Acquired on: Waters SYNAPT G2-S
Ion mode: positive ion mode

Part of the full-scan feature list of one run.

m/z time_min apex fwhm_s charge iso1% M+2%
248.1127 10.41 9.5e4 12 - - -
332.1697 10.41 9.2e4 12 1 16 -
273.1076 10.41 6.5e4 16 - - -
347.0843 10.41 3.5e4 16 - - -
104.1074 10.41 1.9e4 16 - - -
291.1180 10.41 1.8e4 21 - - -
258.1098 10.41 1.7e4 16 - - -
225.0867 10.41 1.6e4 21 - - -
309.1285 10.41 1.2e4 16 - - -
290.1598 10.49 4.2e6 14 1 13 -
213.0758 10.49 1.6e5 14 - - -
350.0836 10.49 3.5e4 21 1 12 -
288.1436 10.49 3.0e4 21 1 16 -
144.1022 10.49 8.1e3 21 - - -
348.0699 10.56 1.2e5 14 - - -
176.1283 10.56 2.9e4 21 - - -
288.2278 10.56 2.6e4 14 - - -
216.0867 10.56 1.5e4 17 - - -
180.0881 10.56 1.1e4 21 - - -
276.1439 10.64 1.8e6 14 1 11 -
160.1337 10.64 1.3e6 14 1 7 -
101.0601 10.64 1.2e5 17 - - -
262.1282 10.64 5.4e4 14 - - -
758.2187 10.64 1.0e4 54 - - -
759.2192 10.64 8.8e3 51 1 73 39
334.1857 10.70 5.4e5 14 - - -
189.1598 10.70 5.1e4 21 1 11 -
130.0865 10.70 2.3e4 21 - - -
832.2359 10.70 8.0e3 51 1 76 69
258.1099 10.78 1.9e6 12 - - -
104.1075 10.78 1.1e6 12 - - -
296.0653 10.78 3.8e5 12 - - -
236.9920 10.78 6.5e4 12 - - -
560.0765 10.78 4.8e4 16 - - -
280.0916 10.78 2.4e4 35 - - -
578.3013 10.78 9.0e3 17 - - -
442.9636 10.84 1.6e5 12 - - -
184.0733 10.84 8.2e4 12 - - -
144.0657 10.84 5.3e4 17 - - -
162.0761 10.84 8.2e3 12 - - -
306.1538 10.91 1.1e6 12 - - -
292.1020 10.91 1.3e5 16 - - -
426.9895 10.91 1.0e5 16 1 9 -
369.2120 10.91 5.0e4 21 1 16 -
274.0916 10.91 4.5e4 21 - - -
357.2120 10.91 4.4e4 26 1 17 -
145.0496 10.91 1.8e4 12 - - -
159.0764 10.91 1.5e4 12 - - -
208.0604 10.91 1.4e4 12 - - -
428.0350 10.91 9.5e3 17 - - -
381.0782 10.99 7.3e4 26 1 12 20
328.1110 10.99 4.1e4 12 - - -
221.0179 10.99 9.7e3 35 - - -
261.1440 11.05 3.0e5 17 - - -
365.1043 11.05 2.5e5 17 1 11 9
405.1464 11.05 2.5e4 12 - - -
392.0329 11.13 2.9e5 17 - - -
370.0511 11.13 1.9e5 17 - - -
446.8448 11.13 2.7e4 21 - - -
356.9122 11.13 2.1e4 21 - - -
422.8835 11.13 1.9e4 26 - - -
552.8085 11.13 1.7e4 21 - - -
605.7898 11.13 1.4e4 21 - - -
144.9276 11.13 1.2e4 30 - - -
634.8110 11.13 1.0e4 21 - - -
200.0405 11.13 9.8e3 25 - - -
128.9537 11.19 4.6e5 17 1 1 -
238.9664 11.19 1.8e5 12 - - -
104.9927 11.19 1.6e5 17 - - -
164.9300 11.19 1.3e5 12 - - -
186.9953 11.19 1.1e5 17 - - -
198.9741 11.19 1.1e5 12 - - -
292.9588 11.19 9.6e4 17 - - -
316.9201 11.19 8.5e4 21 1 5 -
268.9977 11.19 6.3e4 17 - - -
234.9174 11.19 3.7e4 26 - - -
398.9226 11.19 3.1e4 17 - - -
562.9278 11.19 2.9e4 17 - - -
480.9253 11.19 2.6e4 17 - - -
374.9615 11.19 2.3e4 17 - - -
250.9485 11.19 2.3e4 21 - - -
726.9325 11.19 2.3e4 17 - - -
668.8911 11.19 2.2e4 17 - - -
750.8927 11.19 2.2e4 17 - - -
438.9144 11.19 2.1e4 21 - - -
586.8887 11.19 1.9e4 17 - - -
504.8861 11.19 1.8e4 21 - - -
602.9193 11.19 1.6e4 17 - - -
496.9563 11.19 1.5e4 17 - - -
520.9172 11.19 1.4e4 17 - - -
414.9530 11.19 1.3e4 17 - - -
332.9510 11.19 1.3e4 17 - - -
610.8495 11.19 1.2e4 21 - - -
708.8820 11.19 1.2e4 17 - - -
544.8781 11.19 1.2e4 21 - - -
692.8523 11.19 1.1e4 17 - - -
774.8531 11.19 1.1e4 17 - - -
626.8812 11.19 1.1e4 17 - - -
716.8130 11.19 9.2e3 21 - - -
790.8851 11.19 8.5e3 17 - - -
650.8411 11.19 8.5e3 21 - - -
756.8055 11.19 8.2e3 21 - - -
186.9119 11.28 7.3e4 16 - - -
390.9881 11.28 6.3e4 16 - - -
260.1711 11.28 3.4e4 21 - - -
462.8759 11.28 1.6e4 21 - - -
353.0918 11.28 1.5e4 21 - - -
528.8472 11.28 1.3e4 21 - - -
674.8032 11.28 8.4e3 21 - - -
274.9095 11.34 4.3e4 26 - - -
340.8810 11.34 3.5e4 26 - - -
380.8734 11.34 2.3e4 21 - - -
486.8371 11.34 1.3e4 21 - - -
658.7721 11.34 1.3e4 21 - - -
568.8397 11.34 1.1e4 21 - - -
592.8009 11.34 9.7e3 21 - - -
268.9145 11.34 9.2e3 21 - - -
314.9021 11.34 7.6e3 21 - - -
256.9794 11.40 3.1e4 12 - - -
142.9482 11.40 2.3e4 16 - - -
206.9401 11.40 1.1e4 16 - - -
124.9378 11.40 7.7e3 25 - - -
572.1066 11.48 1.8e4 17 - - -
550.1250 11.48 1.8e4 17 - - -
100.1124 11.48 1.7e4 14 - - -
401.2129 11.48 1.7e4 12 - - -
198.0887 11.48 1.4e4 14 - - -
226.0683 11.48 1.3e4 14 - - -
191.0767 11.54 4.5e4 21 1 7 -
484.2747 11.54 2.3e4 33 1 27 -
234.9974 11.54 1.5e4 47 - - -
354.1385 11.54 9.0e3 22 - - -
380.0941 11.63 1.5e5 17 1 12 -
244.0786 11.63 2.8e4 17 - - -
148.0604 11.63 9.5e3 14 - - -
242.6411 11.63 7.7e3 26 2 31 -
428.0351 11.69 4.7e5 17 1 11 -
450.0169 11.69 2.0e5 17 - - -
136.0620 11.69 8.6e4 17 - - -
471.9991 11.69 7.3e4 21 - - -
324.0443 11.69 4.0e4 17 - - -
348.0692 11.69 2.9e4 26 - - -
426.9896 11.69 1.1e4 30 - - -
364.1204 11.77 4.1e5 25 1 11 2
130.0865 11.77 3.1e4 30 - - -
684.2028 11.77 2.6e4 16 1 38 25
246.0795 11.77 7.7e3 30 - - -
324.1281 11.83 4.2e5 18 - - -
342.1385 11.83 3.0e5 18 1 12 -
306.1176 11.83 2.7e5 21 - - -
162.0762 11.83 9.3e4 18 - - -
180.0869 11.83 8.7e4 18 - - -
184.0733 11.83 5.9e4 18 - - -
144.0656 11.83 5.1e4 18 - - -
112.0508 11.83 4.6e4 30 - - -
222.0968 11.83 4.0e4 21 - - -
204.0861 11.83 3.4e4 21 - - -
126.0551 11.83 1.9e4 18 - - -
138.0550 11.83 1.0e4 18 - - -
127.0391 11.83 9.1e3 25 - - -
292.1013 11.83 7.7e3 21 - - -
667.1700 11.90 1.6e5 21 - - -
702.1250 11.90 6.8e4 16 - - -
568.1892 11.90 6.4e4 21 1 6 -
457.1669 11.90 5.6e4 16 - - -
130.0501 11.90 5.4e4 16 - - -
283.0181 11.90 3.3e4 13 - - -
265.0077 11.90 1.2e4 21 - - -
152.0570 11.98 4.4e5 18 - - -
349.0693 11.98 3.8e4 21 - - -
427.0945 11.98 2.6e4 14 - - -
827.2245 11.98 1.7e4 14 - - -
317.1920 11.98 1.0e4 13 - - -
120.9663 12.04 1.2e4 18 - - -
239.1499 12.13 2.0e5 14 - - -
180.0770 12.13 5.4e4 14 - - -
422.2229 12.13 2.8e4 12 1 21 -
428.0352 12.19 2.7e5 17 1 11 2
664.7821 12.19 4.8e4 25 2 70 -
136.0619 12.19 4.6e4 17 - - -
450.0169 12.19 4.1e4 17 - - -
635.7672 12.19 7.6e3 34 2 67 -
508.0008 12.27 1.1e5 12 - - -
283.0181 12.27 2.2e4 17 - - -
797.1899 12.40 1.5e4 26 - - -
613.1577 12.48 8.1e6 18 1 36 19
484.1150 12.48 2.1e6 18 1 18 -
355.0734 12.48 9.5e5 18 1 11 -
635.1388 12.48 3.9e5 18 1 20 -
538.1253 12.48 3.3e5 18 - - -
651.1125 12.48 2.6e5 18 1 21 15
130.0502 12.48 2.3e5 18 - - -
409.0834 12.48 2.3e5 18 - - -
775.2089 12.48 2.0e5 18 1 29 14
307.0824 12.48 2.0e5 18 - - -
231.0431 12.48 1.8e5 18 - - -
308.0886 12.48 1.1e5 18 - - -
257.0764 12.48 4.5e4 18 - - -
243.0431 12.48 4.2e4 18 - - -
550.1251 12.48 4.1e4 18 - - -
177.0329 12.48 3.6e4 18 - - -
179.0484 12.48 2.8e4 18 - - -
757.1989 12.48 2.6e4 18 - - -
421.0832 12.48 2.6e4 18 - - -
346.0876 12.48 1.1e4 21 - - -
194.0575 12.54 1.2e4 12 - - -
527.1560 12.63 3.0e4 17 1 17 -
543.1293 12.63 2.7e4 17 - - -
210.0887 12.63 1.0e4 14 - - -
246.0969 12.63 8.7e3 18 - - -
508.0006 12.69 3.5e4 21 - - -
848.3091 12.77 1.5e4 12 - - -
147.1130 12.77 1.2e4 21 - - -
848.0613 12.77 1.1e4 21 - - -
848.1232 12.77 8.5e3 17 - - -
184.0734 12.98 3.1e6 17 - - -
262.0499 12.98 3.6e4 17 - - -
250.0929 13.04 2.1e4 17 - - -
399.1429 13.04 1.0e4 17 - - -
295.1492 13.12 1.1e4 34 - - -
328.6943 13.33 9.5e3 17 - - -
758.7671 13.39 1.7e4 16 - - -
746.2071 13.68 2.3e4 14 - - -
239.1131 13.68 1.0e4 30 - - -
848.7085 13.68 1.0e4 17 - - -
848.4752 13.68 7.6e3 30 - - -
801.8550 13.77 1.6e4 17 - - -
801.9094 13.77 1.5e4 25 1 23 -
765.5961 13.77 1.2e4 30 - - -
803.7585 13.77 1.1e4 25 - - -
802.1457 13.77 8.8e3 21 1 39 -
847.5520 13.77 8.4e3 38 - - -
844.1548 13.77 7.7e3 68 - - -
839.4021 13.83 3.1e4 12 1 28 33
763.0920 13.83 2.0e4 17 - - -
763.3163 13.83 1.6e4 30 - - -
730.1289 13.83 1.6e4 30 - - -
839.2494 13.83 1.5e4 17 - - -
799.7555 13.83 1.2e4 21 - - -
785.7922 13.83 1.2e4 21 - - -
763.4542 13.83 1.2e4 16 - - -
839.5085 13.83 1.2e4 42 - - -
785.5910 13.83 1.0e4 17 - - -
832.4012 13.83 9.5e3 51 2 84 -
801.2837 13.83 8.9e3 33 - - -
766.8750 13.83 8.4e3 30 2 70 -
832.6472 13.83 8.2e3 16 - - -
767.0028 13.83 7.9e3 30 - - -
799.4769 13.89 4.1e4 12 1 16 -
799.5256 13.89 3.4e4 12 - - -
799.6196 13.89 3.4e4 21 - - -
799.4311 13.89 2.9e4 21 - - -
799.3820 13.89 2.9e4 21 1 23 25
763.1373 13.89 2.9e4 12 - - -
763.3672 13.89 2.8e4 12 - - -
799.5707 13.89 2.7e4 21 1 34 23
799.6695 13.89 2.6e4 25 - - -
839.6003 13.89 2.2e4 21 1 29 27
839.6976 13.89 1.9e4 21 - - -
729.9583 13.89 1.5e4 17 - - -
841.5047 13.89 1.0e4 25 - - -
841.3558 13.89 1.0e4 43 2 70 -
841.4493 13.89 9.5e3 38 1 66 -
763.5506 13.89 9.4e3 12 - - -
785.9872 13.89 9.3e3 43 - - -
840.4992 13.89 8.9e3 21 - - -
841.5479 13.89 8.3e3 30 1 52 48
755.8732 13.89 8.3e3 30 - - -
783.3753 13.89 7.8e3 43 - - -
808.7950 13.97 2.8e4 17 - - -
808.9466 13.97 2.4e4 35 1 26 -
808.6936 13.97 2.3e4 14 - - -
808.8452 13.97 2.0e4 21 - - -
808.7452 13.97 2.0e4 17 1 25 -
808.6426 13.97 1.4e4 17 - - -
808.9935 13.97 1.2e4 21 - - -
770.3258 13.97 9.2e3 21 - - -
770.3741 13.97 8.9e3 26 - - -
808.9041 13.97 8.6e3 26 - - -
770.2741 13.97 7.7e3 26 - - -
808.8914 14.03 1.4e4 21 1 44 -
808.9390 14.03 9.9e3 30 1 64 -
705.1814 14.12 1.0e5 14 - - -
770.7289 14.38 2.7e4 21 - - -
770.5617 14.38 1.9e4 21 3 121 -
660.7685 14.38 1.7e4 21 - - -
660.9127 14.38 1.6e4 16 - - -
771.0627 14.38 1.5e4 26 - - -
660.6248 14.38 1.4e4 21 - - -
770.3905 14.38 1.1e4 21 1 46 -
661.0553 14.38 1.0e4 16 - - -
814.4115 14.82 1.9e4 21 - - -
309.1644 14.82 1.4e4 21 - - -
759.7976 14.82 1.0e4 26 - - -
225.1230 14.82 9.7e3 21 - - -
829.1469 14.82 9.6e3 16 - - -
746.7136 14.82 9.0e3 16 - - -
814.2462 14.82 7.9e3 25 - - -
814.1431 14.88 3.1e4 26 - - -
746.2967 14.88 3.1e4 16 - - -
814.0517 14.88 3.0e4 21 - - -
814.2309 14.88 2.7e4 16 - - -
746.3800 14.88 2.6e4 26 - - -
814.3250 14.88 2.2e4 30 - - -
813.9581 14.88 2.0e4 30 - - -
746.2134 14.88 1.9e4 21 3 121 -
689.0459 14.88 1.5e4 16 - - -
828.9647 14.88 1.4e4 16 - - -
813.8676 14.88 1.3e4 16 - - -
828.8719 14.88 1.3e4 16 - - -
688.9674 14.88 1.3e4 16 - - -
689.1970 14.88 1.2e4 12 - - -
746.6304 14.88 1.2e4 16 - - -
759.8847 14.88 1.1e4 12 - - -
746.1299 14.88 1.1e4 21 3 209 -
689.1207 14.88 1.1e4 26 - - -
828.6920 14.88 1.0e4 30 - - -
688.8896 14.88 9.9e3 12 - - -
829.0562 14.88 9.0e3 16 - - -
829.2376 14.88 8.4e3 26 - - -
759.9655 14.88 8.2e3 33 - - -
689.2756 14.88 7.9e3 21 - - -
759.7180 14.88 7.7e3 16 3 123 -
605.3067 15.02 2.8e4 12 2 61 -
404.1734 15.02 9.9e3 34 1 24 -
266.1588 15.17 1.1e4 21 - - -
203.1501 15.25 8.2e4 45 1 10 5
239.1134 15.31 1.2e4 33 - - -
298.1865 15.31 1.2e4 34 1 20 -
832.2364 15.37 7.1e4 29 1 77 64
627.1974 15.45 1.1e4 24 1 23 -
246.1809 15.51 4.5e5 29 1 11 1
100.0761 15.51 1.9e4 29 1 7 -
284.1363 15.59 8.8e3 34 1 13 9
355.0690 15.79 2.8e4 152 1 37 18
341.0169 15.79 1.4e4 140 1 35 20
841.6635 15.79 1.1e4 24 1 49 -
829.6637 15.79 1.0e4 29 1 59 -
815.6475 15.79 1.0e4 24 1 51 -
803.6487 15.79 8.8e3 25 1 55 22
415.0353 15.79 8.1e3 156 1 38 27
843.6788 15.85 1.7e4 29 1 49 -
817.6628 15.85 1.6e4 29 1 50 19
831.6785 15.93 1.5e4 29 1 49 21
281.0504 15.99 1.9e4 165 - - -
429.0873 15.99 1.0e4 152 - - -
824.7646 15.99 8.1e3 29 1 54 -
845.6941 16.07 1.6e4 32 1 57 22
760.2172 16.89 3.8e4 250 - - -
687.1986 16.89 1.2e4 242 1 44 -
758.2184 17.17 6.7e4 250 1 68 -
684.2001 17.17 5.6e4 233 1 61 48
761.2170 17.17 1.8e4 238 1 43 -
612.1803 18.86 9.9e3 299 - - -
